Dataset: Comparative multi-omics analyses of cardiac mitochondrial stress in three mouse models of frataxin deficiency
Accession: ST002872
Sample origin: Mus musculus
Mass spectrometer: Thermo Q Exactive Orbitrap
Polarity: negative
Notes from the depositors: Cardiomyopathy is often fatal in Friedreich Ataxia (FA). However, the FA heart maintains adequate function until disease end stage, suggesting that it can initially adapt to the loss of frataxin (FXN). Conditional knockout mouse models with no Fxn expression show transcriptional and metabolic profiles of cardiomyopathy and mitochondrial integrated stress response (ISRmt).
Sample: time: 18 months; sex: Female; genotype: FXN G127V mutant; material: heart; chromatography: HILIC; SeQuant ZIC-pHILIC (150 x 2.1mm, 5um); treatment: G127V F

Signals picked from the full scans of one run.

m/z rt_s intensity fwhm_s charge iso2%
149.988 299 7.4e4 26 - -
264.044 299 6.6e4 19 - -
138.031 299 3.9e4 23 - -
269.081 299 2.0e4 21 - -
315.106 299 1.2e4 13 - -
291.063 300 7.7e4 21 - -
168.836 300 4.9e4 85 - -
109.001 300 3.4e4 28 - -
135.031 300 2.6e4 8 - -
266.041 300 2.5e4 23 - -
413.178 300 1.8e4 14 - -
116.043 300 1.5e4 9 - -
435.160 302 2.0e4 13 - -
328.081 302 1.2e4 9 - -
288.089 303 4.9e4 19 - -
246.078 303 2.2e4 17 - -
141.011 304 1.5e4 142 - -
151.021 304 1.3e4 8 - -
119.031 304 1.3e4 30 - -
149.989 305 6.8e4 41 - -
149.989 305 6.3e4 9 - -
219.015 305 1.7e4 22 - -
117.075 305 1.6e4 31 - -
128.018 305 1.6e4 13 - -
160.999 305 1.3e4 42 - -
154.026 307 3.7e4 20 - -
226.049 307 3.2e4 14 - -
119.039 307 1.6e4 16 - -
256.996 307 1.5e4 50 - -
146.036 307 1.2e4 10 - -
124.015 308 1.4e4 29 - -
166.062 308 1.2e4 10 - -
473.182 309 4.3e4 10 - -
246.171 309 1.6e4 12 - -
199.097 309 1.4e4 26 - -
230.140 310 2.0e4 14 - -
195.933 310 2.0e4 23 - -
186.150 312 3.2e4 17 - -
149.010 312 2.9e4 46 - -
137.967 312 2.5e4 40 - -
141.092 312 1.9e4 91 - -
83.014 312 1.4e4 14 - -
112.012 312 1.2e4 11 - -
149.989 313 5.0e4 5 - -
290.161 313 3.4e4 12 - -
188.002 313 2.7e4 10 - -
119.030 313 1.9e4 43 - -
204.970 313 1.6e4 15 - -
144.992 313 1.5e4 10 - -
152.071 313 1.5e4 52 - -
149.977 313 1.4e4 10 - -
202.108 313 1.4e4 14 - -
158.118 314 5.3e4 20 - -
250.093 314 3.5e4 15 - -
112.987 314 2.5e4 11 - -
365.031 314 2.0e4 6 - -
199.134 314 1.9e4 22 - -
140.072 314 1.5e4 89 - -
143.021 315 3.2e4 183 - -
188.093 315 2.6e4 17 - -
258.984 315 2.2e4 20 - -
301.981 315 1.9e4 12 - -
97.041 315 1.7e4 76 - -
187.010 315 1.5e4 37 - -
183.077 315 1.4e4 11 - -
533.211 315 1.3e4 9 - -
149.947 315 1.3e4 13 - -
118.969 317 7.6e4 50 - -
557.257 317 5.3e4 10 - -
134.040 317 3.9e4 10 - -
267.108 317 3.9e4 17 - -
208.061 317 2.3e4 251 - -
146.013 317 2.2e4 25 - -
490.118 317 1.5e4 10 - -
134.041 318 7.1e4 18 - -
209.045 318 4.4e4 17 - -
281.249 318 2.7e4 19 - -
125.900 318 2.3e4 12 - -
213.015 318 2.2e4 18 - -
173.118 318 2.1e4 132 - -
263.012 318 2.0e4 40 - -
127.897 318 1.3e4 12 - -
309.096 319 8.1e4 15 - -
324.048 319 5.7e4 18 - -
302.052 319 5.4e4 17 - -
370.075 319 2.9e4 16 - -
313.091 319 2.0e4 13 - -
408.114 320 9.8e4 19 - -
190.054 320 7.1e4 11 - -
349.096 320 4.0e4 11 - -
350.071 320 2.3e4 7 - -
222.937 320 1.9e4 145 - -
167.021 321 7.5e4 6 - -
430.095 321 4.6e4 24 - -
288.072 321 4.2e4 11 - -
424.078 321 4.0e4 17 - -
126.987 321 3.1e4 13 - -
364.067 321 3.0e4 13 - -
131.054 321 2.6e4 26 - -
75.518 321 2.6e4 17 - -
506.082 321 2.3e4 12 - -
119.025 321 2.2e4 68 - -
267.086 323 1.1e5 16 - -
392.088 323 9.6e4 11 1 -
81.529 323 7.6e4 16 - -
380.083 323 5.7e4 13 - -
124.007 323 5.1e4 20 - -
445.147 323 5.0e4 10 - -
541.172 323 3.3e4 27 - -
366.014 323 2.9e4 16 - -
153.056 323 2.0e4 111 - -
119.976 323 2.0e4 11 - -
277.144 323 1.8e4 36 - -
147.066 323 1.2e4 16 - -
408.101 324 1.2e5 18 - -
100.961 324 5.5e4 122 - -
384.152 324 3.7e4 11 - -
191.020 324 3.5e4 25 - -
325.960 324 3.3e4 15 - -
152.986 324 3.2e4 17 - -
329.064 324 2.6e4 21 - -
304.045 324 2.3e4 15 - -
137.010 324 2.1e4 45 - -
356.122 324 2.1e4 12 - -
535.191 324 2.0e4 15 - -
325.951 325 4.2e4 16 - -
134.005 325 3.4e4 16 - -
125.900 325 3.3e4 6 - -
229.039 325 2.9e4 11 - -
111.028 325 2.0e4 139 - -
218.103 325 1.5e4 6 - -
107.036 326 5.9e4 19 - -
137.987 326 4.5e4 22 - -
194.956 326 3.6e4 76 - -
490.103 326 3.5e4 12 - -
112.988 326 2.7e4 11 - -
410.098 326 1.9e4 15 - -
157.025 326 1.9e4 157 - -
409.117 326 1.8e4 16 - -
301.926 326 1.8e4 12 - -
174.023 326 1.8e4 7 - -
143.991 327 9.3e4 53 - -
156.991 327 8.8e4 308 - -
246.981 327 3.0e4 57 - -
305.060 327 2.8e4 9 - -
166.026 327 1.9e4 169 - -
193.062 327 1.7e4 22 - -
223.020 329 1.0e5 50 - -
219.977 329 5.8e4 71 - -
409.103 329 3.2e4 22 - -
305.023 329 2.7e4 36 - -
198.975 329 2.5e4 39 - -
154.993 329 2.0e4 35 - -
200.056 329 2.0e4 17 - -
168.914 329 2.0e4 24 - -
406.051 329 1.9e4 12 - -
197.057 329 1.9e4 153 - -
232.046 329 1.7e4 37 - -
246.057 329 1.4e4 22 - -
124.015 330 2.1e4 23 - -
177.047 330 1.8e4 27 - -
119.039 330 1.6e4 14 - -
269.249 330 1.4e4 11 - -
154.026 331 5.0e4 91 - -
110.001 331 2.6e4 10 - -
195.933 331 2.1e4 42 - -
202.015 331 1.7e4 29 - -
141.067 331 1.4e4 32 - -
138.039 331 1.4e4 5 - -
198.077 331 1.4e4 9 - -
163.999 331 1.3e4 5 - -
128.018 331 1.3e4 16 - -
149.988 332 6.4e4 20 - -
134.053 332 4.0e4 11 - -
210.044 332 3.3e4 14 - -
218.049 332 1.8e4 15 - -
191.010 332 1.7e4 28 - -
170.024 334 6.7e4 15 - -
182.023 334 3.8e4 14 - -
185.057 334 1.8e4 47 - -
136.974 334 1.5e4 13 - -
300.009 334 1.4e4 26 - -
301.057 334 1.3e4 30 - -
141.092 334 1.3e4 7 - -
146.046 335 9.9e4 20 - -
150.001 335 8.0e4 170 - -
197.042 335 6.3e4 16 - -
109.000 335 3.1e4 17 - -
178.978 335 2.6e4 97 - -
185.045 335 1.6e4 70 - -
109.034 335 1.5e4 49 - -
184.019 335 1.2e4 10 - -
269.212 335 1.2e4 44 - -
301.981 336 2.6e4 45 - -
172.021 336 2.1e4 15 - -
209.057 336 1.4e4 12 - -
176.981 337 5.5e4 88 - -
274.962 337 4.0e4 36 - -
310.114 337 2.5e4 13 - -
356.965 337 2.3e4 28 - -
170.082 337 1.7e4 50 - -
112.055 337 1.7e4 22 - -
185.155 337 1.6e4 55 - -
213.067 337 1.3e4 8 - -
188.072 339 4.0e4 17 - -
260.981 339 1.2e4 17 - -
178.072 340 1.7e4 12 - -
334.187 340 1.7e4 9 - -
149.977 340 1.6e4 9 - -
126.970 340 1.4e4 44 - -
258.984 341 2.8e4 42 - -
204.000 341 2.5e4 59 - -
281.249 341 1.3e4 18 - -
99.028 341 1.3e4 16 - -
340.987 343 1.8e4 27 - -
214.049 343 1.4e4 7 - -
383.983 343 1.2e4 26 - -
152.002 344 1.4e4 7 - -
112.047 345 2.4e4 69 - -
179.014 345 1.3e4 7 - -
157.033 345 1.2e4 17 - -
177.967 345 1.2e4 20 - -
183.006 345 1.2e4 21 - -
186.113 347 4.5e4 14 - -
109.001 347 3.9e4 22 - -
178.087 347 3.8e4 16 - -
141.012 347 1.7e4 14 - -
108.974 347 1.6e4 41 - -
181.051 347 1.4e4 36 - -
125.061 347 1.3e4 9 - -
141.092 347 1.3e4 13 - -
128.031 348 2.1e4 21 - -
166.994 348 1.8e4 31 - -
191.046 348 1.7e4 112 - -
463.012 348 1.7e4 28 - -
119.025 348 1.4e4 5 - -
150.004 348 1.4e4 16 - -
151.021 348 1.2e4 17 - -
146.028 349 4.5e4 14 - -
286.003 349 1.8e4 30 - -
106.041 349 1.2e4 16 - -
176.039 351 5.8e4 14 - -
194.049 351 2.3e4 17 - -
150.948 351 2.0e4 36 - -
205.025 351 1.8e4 59 - -
285.026 351 1.6e4 21 - -
132.038 351 1.5e4 45 - -
199.134 351 1.3e4 37 - -
166.062 351 1.2e4 14 - -
269.249 351 1.2e4 9 - -
186.041 351 1.2e4 18 - -
128.040 352 2.1e4 67 - -
204.971 352 2.1e4 35 - -
177.047 352 1.9e4 86 - -
338.998 352 1.7e4 22 - -
112.012 352 1.4e4 17 - -
131.054 352 1.3e4 18 - -
213.067 352 1.2e4 12 - -
181.009 353 4.7e4 27 - -
293.176 353 1.2e4 26 - -
217.014 353 1.2e4 25 - -
119.039 354 1.6e4 7 - -
284.030 354 1.2e4 25 - -
190.072 356 2.3e4 17 - -
144.992 356 1.6e4 16 - -
88.012 356 1.4e4 22 - -
202.029 357 1.8e4 13 - -
119.031 357 1.4e4 16 - -
152.012 358 1.8e4 86 - -
119.025 358 1.7e4 89 - -
135.056 358 1.4e4 27 - -
152.071 358 1.4e4 9 - -
172.830 358 1.3e4 14 - -
125.061 358 1.3e4 17 - -
149.988 360 7.2e4 45 - -
109.001 360 3.8e4 31 - -
150.002 360 1.9e4 39 - -
184.038 360 1.5e4 15 - -
203.030 360 1.5e4 9 - -
125.900 361 1.9e4 49 - -
158.118 361 1.7e4 10 - -
120.067 361 1.6e4 17 - -
168.836 361 1.5e4 17 - -
360.998 361 1.3e4 13 - -
128.018 361 1.2e4 14 - -
76.012 361 1.2e4 19 - -
216.124 362 1.6e4 11 - -
344.073 362 1.4e4 17 - -
141.012 362 1.3e4 22 - -
401.051 363 3.9e4 15 - -
383.024 363 2.2e4 17 - -
347.047 363 2.1e4 15 - -
345.030 363 1.4e4 11 - -
183.041 363 1.3e4 55 - -
264.145 363 1.2e4 9 - -
124.015 363 1.1e4 8 - -
301.021 365 6.0e4 15 - -
228.051 365 3.8e4 14 - -
407.055 365 3.4e4 17 - -
112.023 365 3.2e4 158 - -
328.040 365 3.1e4 14 - -
385.074 365 3.0e4 15 - -
483.055 365 2.8e4 15 - -
144.103 365 2.2e4 31 - -
125.900 365 2.1e4 6 - -
154.993 365 1.8e4 33 - -
160.061 365 1.8e4 50 - -
341.039 365 1.8e4 9 - -
119.039 365 1.6e4 23 - -
125.044 365 1.6e4 55 - -
199.097 365 1.6e4 50 - -
281.249 365 1.3e4 23 - -
407.068 366 5.6e4 17 - -
200.056 366 5.5e4 18 - -
487.132 366 4.6e4 13 - -
244.059 366 2.8e4 13 - -
147.066 366 2.5e4 22 - -
163.999 366 1.9e4 147 - -
423.032 366 1.9e4 13 - -
378.061 367 6.4e4 11 - -
128.031 367 1.9e4 11 - -
145.062 367 1.7e4 73 - -
180.034 367 1.6e4 10 - -
144.992 367 1.5e4 41 - -
141.092 367 1.5e4 17 - -
203.046 367 1.2e4 11 - -
289.068 369 5.3e4 17 - -
299.161 369 2.1e4 13 - -
279.023 369 2.0e4 15 - -
233.103 369 1.2e4 13 - -
127.034 370 1.5e4 39 - -
193.050 370 1.3e4 13 - -
100.012 370 1.3e4 24 - -
138.031 371 4.4e4 79 - -
456.072 371 1.6e4 10 - -
141.067 371 1.2e4 13 - -
138.056 372 5.8e4 17 - -
195.087 372 2.8e4 17 - -
234.976 372 1.3e4 20 - -
218.103 372 1.3e4 13 - -
263.117 374 3.1e4 14 - -
148.906 374 2.5e4 11 - -
234.033 374 1.7e4 53 - -
138.039 374 1.6e4 48 - -
273.146 374 1.6e4 10 - -
213.124 375 6.3e4 15 - -
146.908 375 5.1e4 27 - -
245.078 375 2.9e4 15 - -
141.023 375 1.7e4 9 - -
117.075 375 1.6e4 110 - -
203.030 375 1.6e4 14 - -
135.056 375 1.4e4 17 - -
209.057 375 1.2e4 31 - -
379.101 376 3.7e4 8 - -
281.054 376 1.5e4 11 - -
83.014 376 1.4e4 9 - -
110.001 377 3.2e4 86 - -
118.030 377 1.3e4 11 - -
135.025 379 3.2e4 5 - -
269.212 379 1.3e4 15 - -
202.108 381 4.9e4 13 - -
157.013 381 2.5e4 21 - -
302.012 381 1.9e4 13 - -
194.050 381 1.9e4 9 - -
360.048 381 1.6e4 10 - -
108.020 381 1.5e4 59 - -
329.085 381 1.5e4 18 - -
162.982 381 1.4e4 22 - -
168.989 381 1.3e4 42 - -
136.028 383 9.3e4 17 - -
277.043 383 5.7e4 15 - -
274.993 383 4.4e4 18 - -
451.041 383 3.0e4 13 - -
350.979 383 2.3e4 17 - -
232.999 383 2.1e4 14 - -
250.948 383 1.9e4 10 - -
335.001 383 1.8e4 9 - -
351.010 383 1.4e4 8 - -
293.020 384 9.4e4 15 - -
173.005 384 3.1e4 14 - -
128.040 384 2.2e4 116 - -
268.976 384 2.0e4 13 - -
150.002 384 1.7e4 55 - -
167.021 384 1.7e4 25 - -
457.027 384 1.4e4 13 - -
435.063 384 1.3e4 6 - -
171.008 385 9.3e4 14 - -
375.023 385 8.9e4 15 - -
359.046 385 7.3e4 15 - -
375.055 385 5.6e4 13 - -
217.021 385 4.7e4 13 - -
135.027 385 3.7e4 9 - -
135.036 385 3.5e4 18 - -
369.038 385 2.7e4 10 - -
183.007 385 2.3e4 15 - -
533.044 385 1.9e4 8 - -
177.034 385 1.8e4 144 - -
417.322 385 1.5e4 33 - -
149.989 386 6.2e4 49 - -
321.019 386 5.7e4 15 - -
